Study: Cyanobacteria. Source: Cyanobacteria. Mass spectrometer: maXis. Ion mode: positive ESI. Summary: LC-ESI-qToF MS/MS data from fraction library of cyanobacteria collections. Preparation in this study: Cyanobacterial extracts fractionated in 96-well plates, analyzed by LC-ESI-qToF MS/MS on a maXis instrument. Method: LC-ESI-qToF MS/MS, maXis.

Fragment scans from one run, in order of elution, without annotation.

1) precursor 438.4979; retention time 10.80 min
strong (>30%): 438.502
weak (<5%): 135.999 147.000 161.819 186.222 214.251 233.027 240.159 242.281 252.869 265.962 294.925 300.965 301.309 305.347 315.158 316.003 320.099 339.175 353.122 359.765 359.962 371.165 399.211 416.395 416.671 421.433 423.376 435.169 436.207

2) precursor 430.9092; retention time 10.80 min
strong (>30%): 226.952
medium (5-30%): 158.964 177.124 178.114 187.114 205.119 207.905 227.954 228.203 271.174 275.174 311.299 343.193 356.714 370.351 392.318 415.253 428.226 428.292 429.182 429.215 429.317
weak (<5%): 140.994 219.141 250.886 252.876 254.994 294.942 315.155 320.854 362.931 391.109 416.265

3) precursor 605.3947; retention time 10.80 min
strong (>30%): 128.956 129.988 133.063 134.068 135.081 161.057 179.065 181.117 183.064 189.052 207.065 208.068 211.007 225.075 226.083 226.952 250.120 258.150 299.274 321.132 433.258 452.475 466.381 490.317 492.989 499.212 603.372 603.465 603.564
medium (5-30%): 177.111 187.030 303.222 382.159 405.009 434.177 440.370

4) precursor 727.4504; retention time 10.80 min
strong (>30%): 727.455
medium (5-30%): 133.026 158.056 158.963 174.015 217.110 226.945 256.965 265.953 284.912 306.900 310.035 311.187 311.224 326.875 351.154 358.879 363.926 369.352 388.849 459.867 525.842 527.815 534.484 538.347 558.860 589.932 616.412 685.430 686.435 687.416 710.149 724.588 725.393 725.607 725.907

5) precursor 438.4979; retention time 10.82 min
strong (>30%): 438.503
weak (<5%): 69.934 136.006 158.968 177.085 179.071 186.223 186.888 196.231 213.239 214.253 215.255 233.106 242.284 260.898 296.242 296.996 299.192 300.964 340.140 349.906 351.035 357.862 359.082 366.794 368.393 371.010 397.194 426.219 435.894

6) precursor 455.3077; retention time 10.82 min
strong (>30%): 455.313
medium (5-30%): 175.013 315.152 320.878 414.262 433.705 453.303
weak (<5%): 135.063 171.004 184.890 187.052 229.155 289.089 289.153 305.163 329.172 372.163 387.105 388.955 411.229 413.279 452.374 452.501 453.189 453.264 453.496

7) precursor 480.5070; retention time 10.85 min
strong (>30%): 441.298 480.513
medium (5-30%): 141.127 150.032 158.964 162.015 183.113 198.107 199.060 218.924 226.952 228.234 242.246 256.263 274.749 294.176 296.970 321.804 324.843 337.157 342.944 361.157 373.992 389.062 397.139 398.791 411.917 413.219 413.320 442.298 442.445 477.155 477.307 478.309 478.379 478.508

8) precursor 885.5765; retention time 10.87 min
strong (>30%): 226.951 455.312 591.263 607.290 885.589
medium (5-30%): 131.078 153.105 176.228 200.957 227.955 243.951 270.975 297.186 315.154 441.300 456.315 475.222 476.229 521.258 522.605 531.245 533.255 547.264 548.230 548.273 559.239 560.227 590.239 592.256 606.289 608.279 609.272 724.784 728.497 850.807 869.549

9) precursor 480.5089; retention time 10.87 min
strong (>30%): 441.298 480.513
medium (5-30%): 105.065 107.966 109.104 127.146 149.025 158.959 175.094 221.111 223.104 228.230 256.264 257.269 263.118 271.329 284.291 291.188 302.326 307.183 329.168 345.240 349.256 365.284 395.214 407.208 411.210 439.144 442.303 443.305 457.963 477.094 477.241 477.307 478.283 478.338

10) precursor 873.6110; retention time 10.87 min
strong (>30%): 438.505 439.506 441.299 455.312
medium (5-30%): 158.979 173.137 204.143 216.918 226.951 253.063 277.179 313.194 362.929 366.917 392.883 400.800 440.505 442.301 456.319 459.344 498.899 522.597 534.266 541.840 547.199 561.278 591.273 592.261 593.277 594.279 602.305 660.320 742.887 791.428 812.545 871.577

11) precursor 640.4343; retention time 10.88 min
strong (>30%): 436.953 569.313 637.851 640.436
medium (5-30%): 173.077 199.097 200.949 207.106 226.952 227.916 228.953 256.956 266.288 270.301 284.802 311.305 311.938 316.174 339.195 363.934 371.165 379.256 386.984 439.136 441.290 470.380 523.787 524.329 568.848 606.380 637.291 637.335 637.612 637.924 638.419 638.645

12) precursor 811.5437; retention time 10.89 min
strong (>30%): 185.043 201.042 301.094 315.102 373.112 385.179 457.206 497.308 498.310 569.330 639.416 791.530 809.537
medium (5-30%): 226.951 313.271 319.264 374.111 377.262 378.269 383.164 401.144 429.171 443.191 461.362 462.358 499.253 511.284 537.303 570.334 571.324 585.438 597.351 669.416 723.554 793.535 794.535

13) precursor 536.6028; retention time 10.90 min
strong (>30%): 122.095 158.964 175.080 226.949 265.959 284.292 318.805 342.177 427.342 456.328 468.287 469.367 492.554 499.315 517.284 533.378 534.405
medium (5-30%): 173.072 199.099 217.122 229.106 252.120 280.298 283.308 284.224 284.322 285.328 312.799 405.964 426.885 471.285 488.519 500.320 501.376 531.567 533.301

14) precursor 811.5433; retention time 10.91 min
strong (>30%): 811.555
medium (5-30%): 185.042 301.089 373.111 385.183 457.212 461.361 497.309 498.309 569.329 809.542
weak (<5%): 186.043 199.058 201.039 226.951 267.116 302.093 374.111 386.189 387.124 415.154 429.172 443.187 471.219 555.309 570.332 583.344 597.364 639.410 669.420 670.420 723.463 723.552 791.528 793.527 793.563

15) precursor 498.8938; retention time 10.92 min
strong (>30%): 226.952 455.315 456.316
medium (5-30%): 52.968 98.963 107.858 108.079 158.965 159.972 162.912 175.015 225.994 227.135 227.954 231.169 260.095 294.937 319.157 320.866 362.921 388.851 409.255 430.917 458.316 458.939 461.346 463.283 464.266 481.349 495.573 496.247 496.332 496.473 496.558 497.271 497.376

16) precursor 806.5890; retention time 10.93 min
strong (>30%): 173.077 199.059 201.036 226.952 243.078 247.209 313.272 314.278 315.104 337.271 343.138 373.109 375.249 377.277 385.180 391.274 413.181 457.211 461.360 497.302 497.351 512.302 537.301 551.283 555.298 569.331 575.522 583.344 625.379 792.541 793.540
medium (5-30%): 313.201 314.305 376.250 569.407 631.497

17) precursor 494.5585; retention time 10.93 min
strong (>30%): 226.950 455.314 456.313
medium (5-30%): 158.964 172.115 187.038 215.176 225.103 232.982 235.137 266.284 270.316 294.939 316.161 325.097 353.340 391.191 396.164 425.123 425.152 430.908 439.264 452.362 457.331 463.271 464.291 491.166 491.304 491.405 492.309

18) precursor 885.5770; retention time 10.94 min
strong (>30%): 455.314 456.320 607.290 885.589
medium (5-30%): 158.961 163.111 182.059 226.954 244.958 286.076 306.894 317.084 329.167 430.913 450.379 457.318 463.352 485.248 505.239 520.240 522.598 531.235 537.253 548.317 559.229 591.263 593.274 606.283 607.473 608.292 609.269 683.335 815.506 881.604 883.569 883.824

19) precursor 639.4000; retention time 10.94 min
strong (>30%): 639.406
medium (5-30%): 115.113 158.968 173.074 175.128 207.103 226.950 265.966 272.202 283.260 312.297 339.301 368.871 378.896 404.914 423.271 427.272 429.286 431.915 436.770 455.313 458.252 488.379 546.389 554.312 564.607 567.325 569.331 583.878 626.619 635.450 636.452 637.333 637.402 637.438 637.865

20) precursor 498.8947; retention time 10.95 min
strong (>30%): 226.953 455.313 456.321
medium (5-30%): 90.975 158.965 165.084 173.074 213.016 226.251 227.956 255.271 276.116 294.936 297.076 320.866 352.096 362.928 364.797 364.926 430.923 433.200 455.405 457.321 458.950 460.325 463.777 464.266 483.391 495.565 495.663 496.248 496.335 496.575 496.838 497.241 497.388

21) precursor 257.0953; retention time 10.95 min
strong (>30%): 97.097 133.088 190.974 221.140 238.052 255.155 255.188

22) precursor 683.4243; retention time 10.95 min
strong (>30%): 150.127 209.043 213.170 226.953 227.953 243.950 251.120 255.154 263.157 269.872 271.162 306.141 357.245 365.299 393.124 411.872 431.256 458.269 466.971 474.970 481.564 527.373 544.925 547.399 578.318 613.315 614.345 615.352 641.331 652.874 653.464 667.354 667.529 681.378 681.488 681.886

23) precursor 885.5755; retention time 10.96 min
strong (>30%): 455.315 885.588
medium (5-30%): 132.985 158.968 226.952 252.873 456.317 496.351 522.604 547.268 559.218 583.882 585.544 606.287 607.292 608.295 609.271 816.517 883.832
weak (<5%): 160.035 178.127 197.972 200.955 328.897 438.509 440.521 457.273 469.296 575.264 581.237 591.264 592.258 702.852 779.481 882.623 883.541

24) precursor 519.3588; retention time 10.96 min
strong (>30%): 270.316 455.312 485.292 517.370
medium (5-30%): 165.089 166.101 223.967 226.953 227.955 240.272 241.064 252.873 257.097 265.149 271.313 283.215 305.254 327.920 330.839 381.290 386.981 393.195 403.306 430.393 433.913 441.305 447.297 452.134 477.312 478.300 479.104 499.338 516.362 516.408 516.474 517.227

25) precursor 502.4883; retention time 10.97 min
strong (>30%): 502.494
medium (5-30%): 123.079 184.890 226.952 228.961 252.876 282.954 297.975 300.975 320.864 331.063 333.108 362.929 371.161 377.085 381.196 381.301 388.858 389.856 393.799 411.162 415.313 417.229 421.353 430.372 435.179 437.234 438.234 456.835 459.219 463.353 464.352 468.788 499.391 500.521

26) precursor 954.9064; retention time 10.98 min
strong (>30%): 522.597 523.604 524.604
medium (5-30%): 226.950 228.956 270.330 273.109 298.047 302.922 303.213 455.314 469.926 480.510 519.362 520.365 521.290 521.370 537.615 640.198 660.325 732.687 819.794 828.857
weak (<5%): 158.965 243.944 291.151 418.930 431.330 434.888 534.992 569.930 676.315 787.955 817.340 823.160 892.426

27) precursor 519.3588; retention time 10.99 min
strong (>30%): 519.363
medium (5-30%): 158.961 185.154 244.917 263.175 265.960 269.303 270.316 271.321 313.042 334.115 382.312 389.128 390.680 393.174 397.047 407.238 408.490 411.702 414.481 417.407 441.331 451.240 455.310 477.311 517.291 517.370 517.831
weak (<5%): 165.092 200.945 240.270 251.028 300.978 516.385 516.803 517.139

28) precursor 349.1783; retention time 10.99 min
strong (>30%): 349.183
medium (5-30%): 121.889 149.095 161.144 200.156 281.179 324.007 347.137 347.164 347.246
weak (<5%): 281.897

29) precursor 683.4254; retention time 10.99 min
strong (>30%): 683.432
medium (5-30%): 107.969 137.020 137.092 145.064 151.075 200.954 209.187 243.126 252.876 267.292 275.108 291.235 293.904 298.917 305.152 343.223 346.786 396.274 420.756 429.216 429.357 430.957 448.302 485.357 519.366 537.936 544.947 555.877 597.332 613.339 615.459 634.800 647.909 662.457 681.391

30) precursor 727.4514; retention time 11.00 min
strong (>30%): 727.460
medium (5-30%): 108.867 158.962 200.122 201.134 216.921 226.950 243.117 249.935 252.874 297.243 320.861 420.907 422.881 430.920 439.289 442.293 447.376 456.847 457.838 459.304 489.280 514.924 521.361 587.784 588.995 657.365 658.624 668.438 683.017 685.426 687.446 693.458 725.417 725.578 725.906

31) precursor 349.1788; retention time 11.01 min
strong (>30%): 349.182
medium (5-30%): 160.132 183.217 203.132 210.126 216.925 320.185 347.131 347.171 347.252
weak (<5%): 151.097 244.929 346.393

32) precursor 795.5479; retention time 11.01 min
strong (>30%): 795.557
medium (5-30%): 122.087 185.046 226.947 336.932 362.923 497.311 539.317 604.421 633.507 722.314 793.521 793.560
weak (<5%): 117.092 129.984 156.131 184.068 205.108 235.140 313.927 331.221 365.229 379.922 437.243 500.400 521.452 530.429 541.320 570.475 660.829 723.636 724.455 729.456 730.564 792.984 793.633

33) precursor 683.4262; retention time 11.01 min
strong (>30%): 683.433
medium (5-30%): 158.962 160.049 163.072 167.079 195.070 226.948 231.220 250.174 257.166 257.929 269.107 275.101 305.170 324.196 362.920 376.949 383.215 447.292 463.240 474.271 515.330 516.343 522.584 559.357 597.323 613.354 617.412 627.480 662.078 679.555 680.465 681.379 681.427 681.533 681.875

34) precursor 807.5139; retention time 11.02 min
strong (>30%): 681.417
medium (5-30%): 313.272 425.179 682.421 793.550 807.520
weak (<5%): 93.059 158.967 226.954 229.146 239.236 247.127 314.277 337.268 341.282 362.924 373.113 385.187 413.178 415.157 426.180 467.375 497.305 507.378 511.279 530.251 537.300 537.920 547.367 570.327 575.498 597.362 611.371 669.419 682.496 723.541

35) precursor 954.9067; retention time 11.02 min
strong (>30%): 522.598 523.601
medium (5-30%): 226.950 228.956 229.043 280.115 325.060 336.925 362.922 373.152 379.922 437.892 462.795 464.878 478.406 481.528 498.306 498.906 505.542 512.930 519.368 520.377 524.600 535.179 566.885 615.257 657.487 668.489 681.419 683.417 684.874 731.866 787.846 799.581 818.966 885.600

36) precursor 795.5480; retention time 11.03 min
strong (>30%): 795.558
medium (5-30%): 226.953 497.309 539.315 793.546
weak (<5%): 134.111 145.047 147.058 158.968 184.072 203.050 243.086 248.076 263.246 274.102 288.916 317.136 337.275 350.100 383.316 390.204 423.053 441.293 498.308 524.474 524.822 537.460 540.325 567.352 570.342 627.056 723.588 727.464 792.444 793.240 793.466

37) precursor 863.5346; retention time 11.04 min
strong (>30%): 795.555 796.556 860.541
medium (5-30%): 221.087 226.952 233.118 295.072 317.913 320.860 334.180 343.219 359.233 362.920 374.260 375.258 381.343 383.285 430.912 433.308 441.295 442.302 443.294 444.455 454.836 520.366 522.848 523.586 539.325 593.796 618.365 797.563 855.868 859.536 859.703 861.396 861.551

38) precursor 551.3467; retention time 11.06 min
strong (>30%): 481.264 551.354
medium (5-30%): 102.964 122.093 150.125 161.096 217.101 226.944 254.283 268.306 269.310 281.896 282.318 282.351 283.070 295.308 298.349 301.216 311.147 338.384 346.108 379.309 413.254 452.475 481.336 483.298 496.530 503.303 508.529 509.210 527.957 549.307 549.339 549.412 549.607 549.640

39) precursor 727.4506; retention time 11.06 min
strong (>30%): 140.081 150.127 158.961 184.886 238.952 271.122 279.080 293.162 294.941 299.195 311.207 311.252 320.163 381.153 389.851 402.223 419.222 456.825 497.240 551.256 567.162 592.793 593.811 609.431 657.493 660.809 662.437 669.637 682.865 685.423 688.394 723.524 724.651 725.402 725.481 725.892

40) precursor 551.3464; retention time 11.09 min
strong (>30%): 166.085 179.130 189.096 345.905 349.903 481.263 482.264 549.295 549.334
medium (5-30%): 143.086 201.075 213.094 215.085 256.267 265.962 283.325 296.328 347.376 349.065 380.023 400.007 439.205 465.535 468.989 478.532 479.266 483.267 496.544 506.330 507.898 533.477 543.397 547.817 548.240 548.369 549.350
